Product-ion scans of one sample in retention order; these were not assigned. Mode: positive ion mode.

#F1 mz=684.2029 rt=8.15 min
Peak m/z  I(rel)
73.0497  1
147.0640  2
149.0440  1
207.0304  2
221.0845  4
225.0419  1
266.9997  1
281.0520  4
295.1052  1
324.9880  1
341.0178  15
355.0686  10
359.0308  2
400.9808  2
415.0362  1
429.0893  24
580.5374  5
684.2022  100

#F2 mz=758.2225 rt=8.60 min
Peak m/z  I(rel)
147.0647  1
149.0440  1
207.0312  1
221.0834  3
225.0422  1
266.9981  1
281.0505  16
295.1030  1
299.0613  4
326.9654  1
341.0178  7
355.0695  6
359.0286  2
369.1219  1
415.0367  6
429.0884  10
475.0024  1
503.1071  14
741.1945  1
755.7788  1
758.2222  100

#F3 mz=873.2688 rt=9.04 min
Peak m/z  I(rel)
59.0620  6
441.2987  1
487.8237  1
553.4473  1
647.4604  2
708.7491  1
711.4806  1
743.4775  1
744.4688  2
771.0183  1
813.1084  1
813.2332  2
813.4368  20
813.6699  4
813.7605  1
813.7968  2
843.2065  2
855.0765  2
855.5603  1
864.5770  1
873.2663  100

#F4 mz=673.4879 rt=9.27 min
Peak m/z  I(rel)
358.3344  11
638.6161  100
638.6444  7
643.6363  15

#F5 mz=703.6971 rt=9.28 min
Peak m/z  I(rel)
343.2575  33
344.2596  27
360.3561  2
383.3391  5
422.3283  4
423.3262  5
643.6400  2
685.6241  3
685.6630  5
703.6974  100

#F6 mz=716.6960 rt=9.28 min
Peak m/z  I(rel)
59.0624  25
356.9804  4
429.3136  4
446.2054  6
627.2662  5
696.5876  5
699.5976  70
716.6971  100

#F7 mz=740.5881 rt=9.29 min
Peak m/z  I(rel)
80.9503  2
82.9453  3
180.0804  1
360.3561  4
460.3530  2
460.3680  1
680.6213  32
681.4982  3
682.6280  8
722.6204  3
722.6832  2
722.7161  3
740.5814  100

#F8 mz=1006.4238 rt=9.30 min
Peak m/z  I(rel)
677.6134  44
678.1174  17
680.6259  11
945.5144  3
946.5306  15
946.7191  18
1006.4329  100

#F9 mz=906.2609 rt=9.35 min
Peak m/z  I(rel)
207.0313  1
221.0833  3
266.9977  1
281.0503  4
295.1024  1
299.0608  1
341.0174  4
355.0692  14
359.0280  1
369.1213  1
400.9843  1
415.0359  1
429.0881  20
489.0548  1
503.1070  2
651.1429  1
889.2325  1
906.2594  100

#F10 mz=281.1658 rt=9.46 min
Peak m/z  I(rel)
121.0273  7
149.0229  75
150.0262  74
151.0279  100
206.0883  7
207.0912  13
281.1628  8

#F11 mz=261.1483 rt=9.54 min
Peak m/z  I(rel)
56.9653  3
98.9754  100
99.9779  33
116.9874  12
134.9209  4
140.0012  22
140.9843  8
141.0054  17
141.0277  4
158.9969  22
159.0154  3
159.0331  23
159.9691  4
159.9984  23
160.0350  16
160.0449  11
177.0433  12
178.0447  12
200.0581  8
200.0692  3
200.9297  11
201.0235  10
201.0615  11
220.0540  4
242.9699  5

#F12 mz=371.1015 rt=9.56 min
Peak m/z  I(rel)
59.0587  3
71.0864  4
73.0467  18
88.1148  7
101.0597  12
111.0429  15
129.0531  49
147.0631  26
207.0307  4
241.1801  14
248.9857  7
250.9678  9
259.1908  13
265.0205  6
266.9989  71
268.2650  4
268.9749  10
281.0471  13
285.0075  27
285.8376  3
353.2985  8
355.0695  100
355.2110  5
355.2270  5
356.2233  5
371.0991  61

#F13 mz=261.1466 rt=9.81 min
Peak m/z  I(rel)
98.9759  100
99.9782  20
140.0008  25
140.9623  6
141.0025  27
158.9950  12
159.0142  3
159.0314  21
159.9066  6
159.9999  14
160.0354  17
177.0061  4
177.0444  9
178.0441  4
178.9566  3
200.0609  4
200.9228  4
200.9397  6
201.0146  9
201.0652  10
202.9262  4
203.0515  6
219.0421  5
242.9712  6
243.1004  4

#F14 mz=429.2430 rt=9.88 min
Peak m/z  I(rel)
69.0705  1
73.0641  1
88.1138  3
89.1126  1
105.0287  1
147.0643  2
165.0910  3
185.1214  1
284.8881  2
296.2984  2
309.2719  5
310.2798  7
324.9879  1
341.0173  7
357.8685  2
368.9839  3
369.0164  1
371.1630  7
371.1837  2
386.8587  2
411.3098  3
429.2393  100

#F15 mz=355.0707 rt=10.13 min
Peak m/z  I(rel)
73.0476  25
80.9475  16
81.0697  6
103.0727  13
159.1197  5
161.0196  5
165.0678  14
193.1554  3
207.0280  3
222.8719  16
227.1567  16
234.9177  7
250.9681  29
266.9972  79
268.9778  7
285.0155  4
294.8535  4
294.9261  4
295.1043  7
295.1565  11
295.1952  38
296.8951  22
312.9283  8
338.3428  8
355.0686  100

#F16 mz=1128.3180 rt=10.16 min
Peak m/z  I(rel)
221.0838  2
239.0956  1
281.0504  3
295.1000  1
299.0606  1
341.0164  2
355.0689  10
359.0293  1
369.1211  1
415.0330  1
429.0889  10
489.0564  1
503.1059  3
577.1232  1
651.1407  1
1111.2909  3
1128.3180  100

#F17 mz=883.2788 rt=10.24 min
Peak m/z  I(rel)
576.9386  2
578.8139  17
578.8463  1
579.8227  26
580.8275  11
581.8337  5
601.5062  3
610.8711  9
611.8795  11
612.8842  6
613.8990  1
743.4605  3
801.6822  2
820.4683  3
823.3592  1
825.6777  1
825.7062  2
865.7529  6
866.5832  2
883.2756  100

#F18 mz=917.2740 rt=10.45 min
Peak m/z  I(rel)
611.8777  20
612.8832  100
613.8894  75
614.8923  13
914.3860  3

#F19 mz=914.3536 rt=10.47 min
Peak m/z  I(rel)
608.8598  8
609.8653  89
610.8719  100
611.8783  77
612.8837  42
613.8900  18

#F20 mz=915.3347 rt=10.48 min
Peak m/z  I(rel)
609.8640  4
610.8720  40
611.8782  42
612.8841  26
613.8897  10
915.3323  100

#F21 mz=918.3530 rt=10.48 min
Peak m/z  I(rel)
612.8842  12
613.8901  85
614.8950  12
918.3472  100

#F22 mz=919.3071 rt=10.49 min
Peak m/z  I(rel)
612.8841  4
613.8904  56
614.8945  100
615.8954  7

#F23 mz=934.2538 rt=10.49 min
Peak m/z  I(rel)
612.8801  1
613.8896  9
614.8917  11
615.8986  1
629.9171  7
919.2830  11
934.2496  100

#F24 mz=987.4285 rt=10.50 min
Peak m/z  I(rel)
88.1129  11
987.4219  100

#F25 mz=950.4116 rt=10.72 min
Peak m/z  I(rel)
612.8859  3
613.8915  24
614.8952  2
644.9400  5
645.9472  50
646.9500  5
950.4082  100

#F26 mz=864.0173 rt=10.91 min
Peak m/z  I(rel)
564.5090  18
565.5087  14
575.5068  18
576.4976  4
578.5190  11
579.5316  86
580.5456  7
585.5403  100
590.5106  14
592.5371  14
606.5465  11
846.7260  4
855.7477  4
855.7852  64

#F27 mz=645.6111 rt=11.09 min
Peak m/z  I(rel)
69.0759  1
88.1131  1
133.0959  2
149.1304  1
159.1129  1
161.1327  1
163.1499  1
179.1788  2
201.1636  1
233.2271  3
243.2098  2
259.2419  2
273.2556  2
276.2703  1
277.2704  23
287.2762  1
295.2824  1
369.3491  26
525.8918  3
585.7769  1
645.6138  100

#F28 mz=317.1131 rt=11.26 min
Peak m/z  I(rel)
80.9473  2
88.1144  2
98.9755  2
174.0148  1
177.0145  2
213.0114  1
219.1970  1
231.9678  3
232.1970  1
232.9664  1
256.1032  2
256.8735  1
256.9645  22
257.0810  1
257.2677  1
271.2116  2
274.9711  4
280.9179  1
282.2323  2
299.1976  2
317.1139  100

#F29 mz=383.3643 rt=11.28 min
Peak m/z  I(rel)
135.1162  3
147.1150  4
161.1324  3
301.1404  100
301.2088  4
383.3664  61

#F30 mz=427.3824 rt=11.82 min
Peak m/z  I(rel)
62.9828  4
71.0881  4
104.9921  4
105.0285  4
121.1001  10
139.1112  21
149.0173  5
185.1163  100
203.1270  20
262.9820  13
297.2392  8
315.2517  19
344.9836  23
367.3270  7
383.1746  3
386.1737  4
427.3799  89

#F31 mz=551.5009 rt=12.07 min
Peak m/z  I(rel)
57.0733  1
71.0866  1
85.1010  1
123.1179  1
239.2366  1
549.7371  1
551.5027  100

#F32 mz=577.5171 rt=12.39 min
Peak m/z  I(rel)
265.2524  1
313.2709  1
413.2655  4
575.6425  1
577.5167  100

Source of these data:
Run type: standard
Material: lipid standards
Method: QTOF positive mode
Title: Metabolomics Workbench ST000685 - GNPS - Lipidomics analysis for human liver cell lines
